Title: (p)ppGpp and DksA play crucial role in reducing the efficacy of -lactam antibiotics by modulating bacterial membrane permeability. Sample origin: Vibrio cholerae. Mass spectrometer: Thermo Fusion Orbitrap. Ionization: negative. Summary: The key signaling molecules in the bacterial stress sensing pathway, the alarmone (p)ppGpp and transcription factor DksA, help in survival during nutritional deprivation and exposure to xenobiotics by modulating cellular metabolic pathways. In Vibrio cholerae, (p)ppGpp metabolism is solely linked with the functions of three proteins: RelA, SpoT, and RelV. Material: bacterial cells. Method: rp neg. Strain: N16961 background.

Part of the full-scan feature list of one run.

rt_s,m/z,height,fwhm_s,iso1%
479,343.9789,6.4e3,66,-
479,212.9982,5.3e3,21,-
481,299.0162,6.6e3,76,-
481,169.0081,6.5e3,27,-
481,151.0399,5.7e3,9,-
483,211.0000,2.7e4,62,-
483,221.0044,1.4e4,64,-
483,531.8836,1.3e4,122,-
483,267.0099,7.2e3,87,-
483,260.9805,7.0e3,18,-
483,456.8617,5.9e3,90,-
483,547.8567,5.8e3,112,-
483,227.9668,5.8e3,73,-
485,216.9930,1.8e4,14,-
485,152.9968,1.6e4,16,-
485,289.0120,1.2e4,59,-
485,292.0064,1.1e4,62,-
485,146.9875,6.7e3,30,-
485,444.8912,5.4e3,62,-
485,461.8816,5.1e3,19,-
485,225.0156,4.7e3,18,-
485,251.0150,3.9e3,16,-
487,446.9061,3.2e4,153,-
487,223.0200,2.0e4,44,-
487,153.0556,1.8e4,5,-
487,485.2045,1.5e4,9,-
487,175.9594,1.2e4,284,-
487,154.9924,8.0e3,67,-
487,243.9470,5.9e3,57,-
487,146.9829,5.8e3,25,-
487,205.0294,5.6e3,74,-
487,303.0275,5.3e3,14,-
488,333.1113,3.3e4,9,-
488,261.1346,2.8e4,11,-
488,173.0031,9.5e3,39,-
488,361.9696,6.5e3,12,-
488,432.8658,5.7e3,19,-
488,245.8932,4.7e3,46,-
490,294.9821,2.0e4,11,-
490,343.0025,6.8e3,18,-
